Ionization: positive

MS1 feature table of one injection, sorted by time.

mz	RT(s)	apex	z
386.843	5	4.6e1	-
384.839	5	5.2e1	-
125.964	6	5.6e1	-
384.845	7	5.7e1	-
182.965	8	1.1e2	-
147.944	10	9.6e1	-
137.967	12	5.9e1	-
149.933	13	5.5e1	-
385.841	14	5.2e1	-
138.976	14	6.6e1	-
381.842	14	4.2e1	-
297.085	16	7.8e1	-
386.841	16	5.1e1	-
149.936	17	5.4e1	-
383.844	17	5.7e1	-
142.992	18	1.0e2	-
178.993	19	4.2e1	-
146.957	20	4.0e1	-
386.846	22	4.7e1	-
130.970	23	5.7e1	-
147.934	25	4.7e1	-
383.837	25	5.6e1	-
147.943	27	8.0e1	-
116.955	27	6.7e1	-
149.935	27	5.2e1	-
117.960	28	7.9e1	-
382.842	28	6.6e1	-
182.967	28	1.2e2	-
182.963	29	8.6e1	-
178.994	29	3.9e1	-
384.840	30	5.9e1	-
140.954	30	5.3e1	-
385.844	33	4.4e1	-
146.955	33	3.9e1	-
186.955	33	6.9e1	-
147.944	35	1.0e2	-
297.085	35	7.9e1	-
281.053	35	5.9e1	-
138.973	35	4.6e1	-
130.968	36	6.3e1	-
185.991	36	4.1e1	-
386.847	37	4.6e1	-
300.865	37	4.2e1	-
382.845	38	6.8e1	-
144.965	38	4.6e1	-
380.840	39	5.0e1	-
147.954	40	5.3e1	-
385.837	40	4.2e1	-
281.051	40	6.3e1	-
242.000	42	1.7e2	-
100.027	42	6.7e1	-
130.022	43	9.3e1	-
244.007	43	9.2e1	-
149.955	43	7.0e1	-
844.793	43	5.7e1	-
771.814	43	5.6e1	-
826.791	43	3.9e1	-
129.034	43	1.8e2	-
385.922	43	1.7e2	-
414.881	43	1.6e2	-
644.850	43	1.6e2	-
643.860	43	1.6e2	-
239.967	43	1.4e2	-
540.880	43	1.4e2	-
263.935	43	1.3e2	-
584.886	43	1.3e2	-
110.981	43	1.3e2	-
626.862	43	1.3e2	-
530.863	43	1.2e2	1
170.068	43	1.1e2	-
386.920	43	1.1e2	-
614.861	43	1.0e2	-
269.949	43	1.0e2	-
627.870	43	9.8e1	-
600.864	43	9.6e1	-
646.836	43	9.2e1	-
110.464	43	8.9e1	-
659.838	43	8.5e1	-
110.550	43	8.3e1	-
583.885	43	7.9e1	-
728.823	43	7.6e1	-
544.853	43	7.1e1	-
410.922	43	6.9e1	-
682.815	43	6.8e1	-
601.864	43	6.8e1	-
785.811	43	6.6e1	-
744.817	43	6.6e1	-
729.825	43	6.5e1	-
267.927	43	6.5e1	-
886.797	43	6.4e1	1
497.908	43	6.4e1	-
816.790	43	6.4e1	-
245.017	43	6.1e1	-
746.809	43	6.0e1	-
611.882	43	5.9e1	-
759.815	43	5.8e1	-
787.810	43	5.8e1	-
888.779	43	5.8e1	-
411.922	43	5.7e1	-
712.829	43	5.5e1	-
467.881	43	5.5e1	-
762.801	43	5.2e1	-
932.772	43	5.0e1	-
904.774	43	4.9e1	-
874.788	43	4.5e1	-
596.830	43	4.4e1	-
804.797	43	4.2e1	-
930.767	43	4.2e1	-
986.756	43	4.0e1	-
654.861	44	2.0e2	-
656.860	44	1.9e2	-
201.976	44	1.9e2	-
399.906	44	1.8e2	-
670.840	44	1.7e2	1
512.886	44	1.7e2	-
458.857	44	1.7e2	1
655.861	44	1.7e2	-
243.017	44	1.6e2	-
528.868	44	1.6e2	-
657.860	44	1.5e2	-
416.885	44	1.4e2	-
313.920	44	1.3e2	-
270.946	44	1.2e2	1
427.901	44	1.2e2	-
582.890	44	1.1e2	-
216.950	44	1.0e2	-
513.888	44	1.0e2	-
466.879	44	9.8e1	-
772.810	44	9.1e1	1
344.874	44	8.9e1	-
585.886	44	8.4e1	-
496.905	44	8.2e1	-
284.927	44	8.1e1	-
265.933	44	8.1e1	-
612.889	44	7.9e1	-
330.906	44	7.8e1	-
756.824	44	7.4e1	-
529.864	44	7.4e1	-
498.905	44	7.3e1	-
900.789	44	7.3e1	1
152.038	44	7.3e1	-
660.832	44	7.2e1	-
608.853	44	7.1e1	-
153.035	44	7.1e1	-
788.805	44	6.9e1	-
526.896	44	6.6e1	-
832.779	44	5.6e1	-
486.886	44	5.6e1	-
916.773	44	5.2e1	-
662.820	44	4.9e1	-
115.991	44	4.9e1	-
116.990	44	4.3e1	-
536.872	44	4.2e1	-
852.786	44	4.0e1	-
944.771	44	4.0e1	-
572.841	44	1.9e2	-
558.859	44	1.6e2	1
686.825	44	1.3e2	1
413.874	44	1.2e2	-
428.899	44	1.2e2	-
415.880	44	1.0e2	-
574.842	44	9.2e1	-
629.859	44	7.2e1	-
630.852	44	6.8e1	-
607.858	44	6.3e1	-
418.885	44	6.0e1	-
417.878	44	5.7e1	-
675.816	44	5.1e1	-
387.915	44	4.9e1	-
973.761	44	4.4e1	-
840.789	44	4.3e1	-
851.789	44	4.3e1	-
892.787	44	4.1e1	-
789.790	45	4.5e1	-
274.876	47	1.9e2	-
700.645	47	1.5e2	-
532.715	48	1.9e2	-
616.680	48	1.8e2	-
448.753	48	1.4e2	-
189.161	49	7.6e1	-
424.891	50	1.8e2	-
410.878	50	1.3e2	-
104.760	50	1.8e2	-
104.844	50	1.6e2	-
444.768	50	1.4e2	-
343.818	50	1.4e2	-
242.864	50	1.1e2	-
858.704	50	1.0e2	-
729.712	50	1.0e2	-
313.798	50	8.7e1	-
258.109	50	8.2e1	-
517.702	50	7.7e1	-
141.915	50	6.0e1	-
454.878	51	1.9e2	-
555.829	51	1.7e2	-
102.055	51	1.5e2	-
120.067	51	1.5e2	-
656.785	51	1.5e2	-
270.201	51	1.4e2	-
131.055	51	1.4e2	-
